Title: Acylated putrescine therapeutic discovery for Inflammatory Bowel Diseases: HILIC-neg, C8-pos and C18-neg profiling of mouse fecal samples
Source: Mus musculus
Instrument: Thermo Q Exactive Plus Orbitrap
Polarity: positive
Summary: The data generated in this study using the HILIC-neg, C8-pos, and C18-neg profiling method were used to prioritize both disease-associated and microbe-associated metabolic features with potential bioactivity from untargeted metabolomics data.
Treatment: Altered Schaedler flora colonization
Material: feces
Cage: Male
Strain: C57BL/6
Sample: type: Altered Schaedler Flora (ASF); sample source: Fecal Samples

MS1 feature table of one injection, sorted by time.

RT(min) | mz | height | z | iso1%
8.07 | 808.593 | 6.4e5 | 1 | 51
8.07 | 716.871 | 5.7e5 | - | -
8.07 | 680.998 | 3.0e5 | - | -
8.07 | 600.448 | 6.8e5 | - | -
8.08 | 600.699 | 3.9e5 | - | -
8.08 | 541.661 | 5.6e5 | - | -
8.08 | 541.410 | 4.4e5 | 2 | 87
8.08 | 871.966 | 2.3e5 | - | -
8.09 | 715.537 | 1.4e6 | 3 | 113
8.09 | 449.376 | 1.2e6 | 1 | 32
8.09 | 794.252 | 1.1e6 | 3 | 72
8.09 | 658.483 | 5.2e5 | 2 | 96
8.09 | 737.518 | 4.6e5 | 1 | 43
8.09 | 669.991 | 4.4e5 | - | -
8.09 | 799.490 | 2.7e5 | - | -
8.09 | 1064.786 | 2.5e5 | 2 | 111
8.09 | 777.508 | 2.2e5 | 1 | 44
8.10 | 599.947 | 7.1e5 | - | -
8.11 | 458.436 | 5.6e5 | 1 | 34
8.11 | 668.619 | 4.5e5 | - | -
8.11 | 872.301 | 3.4e5 | 3 | 86
8.11 | 600.197 | 9.4e5 | - | -
8.11 | 658.734 | 5.5e5 | 2 | 57
8.11 | 647.477 | 5.2e5 | 1 | 35
8.11 | 589.693 | 3.2e5 | - | -
8.12 | 718.583 | 6.9e5 | - | -
8.12 | 530.654 | 5.5e5 | 2 | 33
8.12 | 799.533 | 3.3e5 | - | -
8.12 | 722.554 | 2.6e5 | 1 | 61
8.12 | 779.242 | 9.3e5 | 3 | 134
8.12 | 647.978 | 6.8e5 | - | -
8.12 | 638.609 | 4.4e5 | 1 | 41
8.12 | 1042.773 | 4.4e5 | 2 | 130
8.12 | 857.291 | 2.8e5 | 3 | 147
8.12 | 717.271 | 2.6e5 | - | -
8.12 | 669.623 | 2.2e5 | - | -
8.12 | 589.191 | 9.0e5 | - | -
8.12 | 588.940 | 7.4e5 | 2 | 102
8.12 | 530.404 | 5.0e5 | - | -
8.12 | 637.223 | 3.9e5 | - | -
8.12 | 676.492 | 3.2e5 | 1 | 39
8.13 | 764.567 | 1.2e6 | 3 | 111
8.13 | 740.565 | 9.8e5 | 1 | 42
8.13 | 647.728 | 7.6e5 | 2 | 46
8.13 | 719.587 | 3.3e5 | - | -
8.13 | 474.452 | 3.1e5 | - | -
8.13 | 506.494 | 2.7e5 | 1 | 39
8.13 | 578.184 | 9.5e5 | 2 | 38
8.13 | 412.415 | 6.8e5 | 1 | 28
8.13 | 524.504 | 5.9e5 | 1 | 40
8.14 | 554.514 | 6.0e5 | 1 | 37
8.14 | 857.960 | 4.3e5 | - | -
8.14 | 530.905 | 4.1e5 | - | -
8.14 | 546.486 | 2.8e5 | - | -
8.14 | 706.264 | 2.5e5 | 2 | 66
8.14 | 479.408 | 3.5e5 | 1 | 36
8.14 | 435.381 | 2.3e5 | - | -
8.14 | 457.426 | 2.2e5 | - | -
8.15 | 842.615 | 4.4e5 | 3 | 119
8.15 | 577.934 | 7.6e5 | 2 | 98
8.15 | 536.504 | 5.3e5 | 1 | 47
8.15 | 455.410 | 2.4e5 | - | -
8.16 | 636.721 | 8.2e5 | - | -
8.16 | 567.429 | 5.3e5 | - | -
8.16 | 843.284 | 4.5e5 | - | -
8.16 | 567.680 | 3.9e5 | - | -
8.16 | 786.573 | 2.9e5 | - | -
8.16 | 828.944 | 2.8e5 | - | -
8.16 | 751.229 | 2.5e5 | - | -
8.16 | 560.505 | 7.0e5 | 1 | 42
8.16 | 540.536 | 3.6e5 | 1 | 47
8.16 | 843.619 | 2.8e5 | - | -
8.16 | 625.464 | 6.8e5 | - | -
8.16 | 576.462 | 4.0e5 | 1 | 35
8.17 | 415.394 | 1.1e6 | 1 | 33
8.17 | 828.275 | 6.6e5 | - | -
8.17 | 636.470 | 5.8e5 | 2 | 112
8.17 | 684.251 | 4.0e5 | - | -
8.17 | 695.258 | 3.5e5 | - | -
8.17 | 432.421 | 2.9e5 | 1 | 30
8.17 | 437.376 | 1.3e6 | 1 | 37
8.17 | 835.534 | 8.4e5 | 1 | 49
8.18 | 567.178 | 8.1e5 | - | -
8.18 | 857.516 | 4.2e5 | 1 | 43
8.18 | 582.486 | 2.5e5 | 1 | 32
8.18 | 625.965 | 7.0e5 | - | -
8.18 | 684.502 | 3.9e5 | - | -
8.18 | 695.511 | 2.5e5 | - | -
8.18 | 684.001 | 2.5e5 | - | -
8.19 | 735.216 | 1.3e6 | - | -
8.19 | 749.891 | 1.2e6 | 3 | 128
8.19 | 828.609 | 6.0e5 | - | -
8.19 | 673.245 | 4.5e5 | - | -
8.19 | 278.246 | 4.0e5 | - | -
8.19 | 672.994 | 3.2e5 | 1 | 37
8.19 | 677.509 | 2.5e5 | 1 | 54
8.19 | 785.595 | 2.3e5 | - | -
8.20 | 750.560 | 1.0e6 | 1 | 9
8.20 | 625.715 | 8.8e5 | 2 | 62
8.20 | 655.526 | 6.9e5 | 1 | 39
8.20 | 718.539 | 4.8e5 | 1 | 41
8.20 | 556.673 | 2.6e5 | - | -
8.20 | 566.927 | 6.9e5 | - | -
8.20 | 827.940 | 5.3e5 | - | -
8.20 | 736.553 | 2.4e5 | - | -
8.20 | 706.539 | 9.4e5 | 1 | 43
8.20 | 762.610 | 5.9e5 | 1 | 59
8.20 | 750.894 | 5.9e5 | - | -
8.20 | 490.426 | 4.9e5 | 1 | 40
8.20 | 673.746 | 3.0e5 | - | -
8.20 | 1094.309 | 2.6e5 | - | -
8.20 | 758.561 | 2.2e5 | 1 | 46
8.21 | 556.171 | 6.4e5 | - | -
8.21 | 813.265 | 6.0e5 | 3 | 135
8.21 | 736.219 | 5.5e5 | - | -
8.21 | 876.973 | 3.2e5 | 3 | 82
8.21 | 614.708 | 1.0e6 | 2 | 38
8.21 | 614.457 | 6.8e5 | 2 | 118
8.21 | 891.648 | 2.4e5 | 3 | 84
8.22 | 603.701 | 1.2e6 | 2 | 41
8.22 | 562.520 | 9.1e5 | 1 | 41
8.22 | 545.165 | 8.7e5 | 2 | 35
8.22 | 603.952 | 7.9e5 | - | -
8.22 | 544.914 | 7.3e5 | 1 | 20
8.22 | 555.921 | 6.1e5 | 2 | 81
8.22 | 585.506 | 4.8e5 | 1 | 20
8.22 | 673.496 | 4.1e5 | - | -
8.22 | 608.502 | 2.5e5 | 1 | 42
8.22 | 473.399 | 2.3e5 | - | -
8.22 | 798.589 | 7.5e5 | 3 | 134
8.22 | 799.593 | 4.1e5 | - | -
8.22 | 544.510 | 3.1e5 | 1 | 42
8.23 | 736.490 | 2.2e5 | - | -
8.23 | 584.502 | 1.3e6 | - | -
8.23 | 536.166 | 1.1e6 | 1 | 50
8.23 | 545.416 | 5.8e5 | - | -
8.24 | 662.238 | 7.0e5 | 2 | 48
8.24 | 876.638 | 2.7e5 | - | -
8.24 | 1071.794 | 3.5e5 | - | -
8.24 | 725.557 | 1.2e6 | 1 | 41
8.24 | 603.451 | 7.8e5 | 1 | 23
8.24 | 661.987 | 4.9e5 | 2 | 103
8.25 | 592.946 | 6.9e5 | - | -
8.25 | 651.482 | 5.3e5 | - | -
8.25 | 721.878 | 3.7e5 | - | -
8.25 | 651.733 | 3.4e5 | - | -
8.25 | 799.258 | 7.0e5 | 1 | 11
8.26 | 593.197 | 3.2e5 | - | -
8.26 | 1072.296 | 4.5e5 | - | -
8.26 | 760.513 | 3.7e5 | - | -
8.27 | 784.917 | 5.0e5 | - | -
8.27 | 861.963 | 3.0e5 | 3 | 138
8.27 | 635.465 | 9.1e5 | - | -
8.27 | 592.695 | 9.1e5 | - | -
8.27 | 630.510 | 6.9e5 | 1 | 43
8.27 | 569.382 | 6.0e5 | 1 | 29
8.27 | 650.981 | 5.7e5 | - | -
8.27 | 724.489 | 4.7e5 | 1 | 45
8.28 | 547.400 | 1.0e6 | 1 | 33
8.28 | 783.914 | 9.8e5 | 3 | 121
8.28 | 592.444 | 7.9e5 | - | -
8.28 | 744.554 | 7.5e5 | 1 | 43
8.28 | 604.528 | 5.1e5 | 1 | 41
8.28 | 582.546 | 4.9e5 | 1 | 41
8.28 | 582.190 | 3.6e5 | - | -
8.28 | 770.576 | 2.9e5 | - | -
8.28 | 475.308 | 2.7e5 | 1 | 31
8.28 | 724.570 | 2.5e5 | - | -
8.28 | 769.239 | 1.0e6 | 1 | 45
8.28 | 639.974 | 5.3e5 | 2 | 122
8.28 | 1072.797 | 3.2e5 | - | -
8.28 | 407.320 | 2.8e5 | - | -
8.28 | 698.511 | 2.6e5 | - | -
8.29 | 651.232 | 7.8e5 | - | -
8.29 | 847.288 | 3.9e5 | 3 | 165
8.29 | 699.263 | 2.3e5 | - | -
8.29 | 581.688 | 8.7e5 | - | -
8.29 | 581.939 | 6.5e5 | - | -
8.29 | 707.570 | 3.8e5 | 1 | 43
8.30 | 640.225 | 7.8e5 | 2 | 46
8.30 | 934.647 | 7.7e5 | 1 | 60
8.30 | 769.573 | 1.2e6 | 3 | 80
8.30 | 512.447 | 4.1e5 | 1 | 32
8.30 | 688.256 | 2.5e5 | - | -
8.31 | 628.968 | 7.2e5 | - | -
8.31 | 451.412 | 4.0e5 | 1 | 41
8.31 | 699.013 | 2.9e5 | - | -
8.31 | 832.612 | 4.8e5 | - | -
8.31 | 640.977 | 2.6e5 | - | -
8.31 | 536.504 | 2.4e5 | 1 | 42
8.32 | 698.762 | 3.3e5 | - | -
8.33 | 687.504 | 2.3e5 | 2 | 125
8.33 | 581.437 | 1.2e6 | 1 | 37
8.33 | 629.218 | 9.6e5 | 2 | 43
8.33 | 832.946 | 6.8e5 | 3 | 86
8.33 | 570.933 | 5.4e5 | - | -
8.33 | 818.939 | 3.7e5 | - | -
8.33 | 896.320 | 2.5e5 | - | -
8.33 | 410.762 | 2.3e5 | - | -
8.33 | 629.469 | 6.8e5 | - | -
8.33 | 687.755 | 4.3e5 | - | -
8.33 | 878.575 | 2.3e5 | 1 | 52
8.34 | 754.563 | 1.2e6 | 3 | 130
8.34 | 740.523 | 1.2e6 | 1 | 46
8.34 | 570.682 | 8.2e5 | 2 | 35
8.34 | 551.424 | 7.1e5 | - | -
8.34 | 617.961 | 7.1e5 | - | -
8.34 | 550.417 | 6.4e5 | - | -
8.34 | 549.410 | 2.5e5 | - | -
8.34 | 559.675 | 9.9e5 | 2 | 39
8.34 | 618.463 | 9.0e5 | - | -
8.34 | 872.540 | 3.8e5 | - | -
8.34 | 677.250 | 2.8e5 | - | -
8.34 | 896.655 | 2.4e5 | - | -
8.35 | 618.212 | 1.1e6 | 2 | 38
8.35 | 817.936 | 6.9e5 | 3 | 117
8.35 | 889.530 | 2.6e5 | 1 | 52
8.35 | 376.298 | 2.6e5 | 1 | 26
8.35 | 570.431 | 6.6e5 | - | -
8.35 | 676.999 | 4.7e5 | - | -
8.35 | 629.971 | 2.4e5 | - | -
8.35 | 755.901 | 2.3e5 | - | -
8.36 | 818.605 | 6.7e5 | - | -
8.36 | 881.645 | 3.8e5 | - | -
8.37 | 732.554 | 1.4e6 | 1 | 45
8.37 | 665.742 | 6.9e5 | - | -
8.37 | 690.507 | 4.9e5 | - | -
8.37 | 676.498 | 3.8e5 | - | -
8.37 | 786.574 | 2.9e5 | - | -
8.37 | 576.499 | 2.3e5 | 1 | 52
8.37 | 803.261 | 7.4e5 | 3 | 134
8.37 | 568.494 | 3.3e5 | - | -
8.38 | 559.424 | 9.3e5 | 2 | 80
8.38 | 606.954 | 8.4e5 | 1 | 24
8.38 | 676.749 | 5.0e5 | - | -
8.38 | 866.969 | 4.5e5 | - | -
8.38 | 665.491 | 4.2e5 | - | -
8.38 | 665.993 | 6.0e5 | - | -
8.38 | 564.536 | 5.1e5 | 1 | 47
8.38 | 734.630 | 2.3e5 | - | -
8.38 | 773.584 | 2.3e5 | - | -
8.39 | 607.205 | 9.3e5 | 2 | 48
8.39 | 586.518 | 6.0e5 | 1 | 45
8.39 | 576.476 | 3.6e5 | 1 | 39
8.39 | 867.303 | 3.5e5 | - | -
8.39 | 556.473 | 2.4e5 | 1 | 39
8.39 | 881.979 | 2.2e5 | - | -
8.39 | 867.638 | 2.2e5 | - | -
8.39 | 654.736 | 7.9e5 | 2 | 44
8.39 | 700.490 | 2.9e5 | 1 | 42
8.39 | 573.407 | 2.6e5 | - | -
8.39 | 881.310 | 2.4e5 | 1 | 71
8.40 | 607.456 | 8.2e5 | - | -
8.40 | 666.243 | 2.6e5 | - | -
8.41 | 596.199 | 9.8e5 | - | -
8.41 | 595.948 | 7.9e5 | 2 | 89
8.41 | 606.543 | 2.5e5 | 1 | 39
8.41 | 713.021 | 2.3e5 | 2 | 105
8.42 | 788.586 | 9.0e5 | 3 | 130
8.42 | 584.502 | 7.8e5 | 1 | 42
8.42 | 493.422 | 6.1e5 | 1 | 35
8.42 | 796.594 | 6.1e5 | 1 | 45
8.42 | 654.484 | 5.8e5 | 2 | 100
8.42 | 279.232 | 5.3e5 | 1 | 25
8.42 | 852.628 | 4.6e5 | - | -
8.42 | 552.431 | 4.2e5 | 1 | 48
8.42 | 551.504 | 3.5e5 | - | -
8.42 | 702.266 | 3.3e5 | 2 | 62
8.42 | 852.962 | 2.8e5 | - | -
8.42 | 583.452 | 2.4e5 | - | -
8.42 | 965.618 | 3.7e5 | - | -
8.42 | 488.467 | 2.7e5 | 1 | 40
8.43 | 584.941 | 7.5e5 | 2 | 103
8.43 | 727.572 | 3.4e5 | - | -
8.44 | 643.980 | 8.0e5 | - | -
8.44 | 852.294 | 5.7e5 | - | -
8.44 | 775.248 | 2.8e5 | - | -
8.44 | 766.581 | 2.6e5 | 1 | 51
8.44 | 280.189 | 2.4e5 | - | -
8.44 | 960.662 | 2.3e5 | - | -
8.44 | 655.488 | 2.3e5 | - | -
8.44 | 774.913 | 5.4e5 | - | -
8.44 | 691.259 | 4.9e5 | - | -
8.44 | 596.700 | 4.2e5 | - | -
8.44 | 702.013 | 3.4e5 | 1 | 57
8.44 | 547.492 | 3.4e5 | - | -
8.44 | 838.286 | 3.1e5 | - | -
8.44 | 644.481 | 2.4e5 | - | -
8.45 | 773.910 | 1.0e6 | 3 | 143
8.45 | 837.953 | 6.4e5 | - | -
8.45 | 633.475 | 2.8e5 | - | -
8.45 | 518.457 | 6.4e5 | 1 | 40
8.45 | 810.734 | 6.2e5 | 1 | 58
8.45 | 572.504 | 5.6e5 | 1 | 41
8.45 | 720.555 | 5.4e5 | - | -
8.45 | 866.635 | 3.3e5 | - | -
8.45 | 713.272 | 2.7e5 | 2 | 107
8.45 | 430.377 | 2.6e5 | - | -
8.45 | 901.327 | 2.3e5 | - | -
8.45 | 585.192 | 1.1e6 | - | -
8.45 | 774.579 | 1.0e6 | - | -
8.45 | 573.935 | 9.8e5 | - | -
8.45 | 837.284 | 5.3e5 | - | -
8.45 | 967.774 | 3.8e5 | 1 | 71
8.45 | 562.484 | 3.0e5 | - | -
8.45 | 770.570 | 2.7e5 | 1 | 48
8.45 | 916.336 | 2.4e5 | - | -
8.46 | 643.729 | 1.2e6 | 2 | 39
8.46 | 632.722 | 1.2e6 | 2 | 45
8.46 | 546.489 | 9.6e5 | - | -
8.46 | 643.478 | 8.1e5 | - | -
8.46 | 708.464 | 7.7e5 | 1 | 47
8.46 | 823.277 | 5.7e5 | - | -
8.46 | 851.959 | 4.1e5 | - | -
8.46 | 585.693 | 3.8e5 | - | -
8.46 | 900.991 | 3.4e5 | - | -
8.46 | 431.388 | 2.2e5 | - | -
8.46 | 691.007 | 2.9e5 | 2 | 132
8.47 | 632.471 | 8.2e5 | 2 | 105
8.47 | 681.004 | 2.2e5 | - | -
8.47 | 916.001 | 2.5e5 | - | -
8.47 | 574.937 | 2.4e5 | - | -
8.48 | 727.783 | 2.4e5 | - | -
8.48 | 760.238 | 8.0e5 | - | -
8.48 | 837.618 | 7.0e5 | - | -
8.48 | 806.570 | 6.6e5 | 1 | 42
8.48 | 622.217 | 5.9e5 | - | -
8.48 | 790.575 | 3.0e5 | - | -
8.48 | 552.500 | 2.9e5 | - | -
8.48 | 900.657 | 2.5e5 | 1 | 53
8.49 | 574.437 | 9.1e5 | - | -
8.49 | 823.611 | 4.5e5 | - | -
8.49 | 574.186 | 1.2e6 | 2 | 40
8.49 | 537.395 | 8.3e5 | 1 | 43
8.49 | 395.367 | 3.6e5 | 1 | 31
8.49 | 569.678 | 2.6e5 | - | -
8.50 | 621.716 | 1.1e6 | - | -
8.50 | 621.966 | 8.0e5 | - | -
8.50 | 669.246 | 6.5e5 | - | -
8.50 | 822.608 | 5.9e5 | 3 | 147
8.50 | 680.253 | 5.2e5 | 2 | 78
8.51 | 532.440 | 1.3e6 | 1 | 31
8.51 | 610.709 | 9.6e5 | 2 | 38
8.51 | 515.413 | 5.1e5 | 1 | 44
8.51 | 546.456 | 3.6e5 | 1 | 45
8.51 | 885.982 | 2.7e5 | - | -
8.51 | 621.465 | 7.1e5 | 1 | 38
8.51 | 668.995 | 5.7e5 | 2 | 86
8.51 | 577.520 | 5.2e5 | - | -
8.51 | 854.576 | 4.2e5 | 1 | 46
8.51 | 463.452 | 3.6e5 | 1 | 34
8.51 | 512.505 | 3.6e5 | - | -
8.51 | 696.651 | 3.4e5 | - | -
8.51 | 705.769 | 3.0e5 | - | -
8.51 | 503.444 | 2.8e5 | - | -
8.51 | 398.762 | 2.7e5 | 2 | 48
8.51 | 796.527 | 2.6e5 | 1 | 52
8.52 | 848.540 | 7.8e5 | - | -
8.52 | 807.933 | 6.7e5 | 3 | 135
8.52 | 865.530 | 6.4e5 | 1 | 47
8.52 | 680.002 | 4.5e5 | 2 | 105
8.52 | 822.458 | 3.2e5 | 1 | 41
8.52 | 754.470 | 2.8e5 | 1 | 39
8.52 | 610.458 | 7.3e5 | - | -
8.52 | 657.989 | 5.1e5 | - | -
8.52 | 760.487 | 4.6e5 | 1 | 61
8.52 | 886.316 | 3.4e5 | 3 | 103
8.52 | 666.641 | 2.9e5 | 1 | 49
8.53 | 599.449 | 5.6e5 | 1 | 36
8.53 | 800.475 | 2.6e5 | 1 | 35
8.53 | 849.543 | 3.7e5 | - | -
8.53 | 717.027 | 2.4e5 | - | -
8.53 | 658.239 | 7.4e5 | 2 | 61
8.53 | 804.552 | 7.3e5 | 1 | 41
8.53 | 658.490 | 6.3e5 | - | -
8.53 | 669.747 | 4.5e5 | - | -
8.53 | 871.307 | 2.8e5 | 1 | 68
8.53 | 575.503 | 2.6e5 | 1 | 37
8.53 | 697.655 | 2.2e5 | - | -
8.54 | 611.463 | 2.7e5 | - | -
8.55 | 871.641 | 4.4e5 | 3 | 90
8.55 | 733.576 | 3.1e5 | - | -
8.55 | 647.233 | 8.5e5 | - | -
8.55 | 599.703 | 8.4e5 | 2 | 49
8.55 | 610.960 | 7.5e5 | - | -
8.55 | 728.619 | 5.9e5 | - | -
8.55 | 586.518 | 5.1e5 | 1 | 44
8.55 | 856.631 | 4.4e5 | - | -
8.55 | 857.300 | 3.8e5 | - | -
8.55 | 539.523 | 3.4e5 | - | -
8.55 | 648.497 | 3.3e5 | - | -
8.55 | 716.776 | 2.5e5 | - | -
8.56 | 564.537 | 3.6e5 | 1 | 44
8.56 | 586.439 | 7.2e5 | 1 | 45
8.56 | 646.982 | 6.2e5 | 2 | 110
8.56 | 587.466 | 5.6e5 | 1 | 34
8.56 | 694.763 | 4.3e5 | - | -
8.57 | 538.520 | 9.5e5 | - | -
8.57 | 793.257 | 7.8e5 | 3 | 141
8.57 | 560.502 | 4.0e5 | 1 | 36
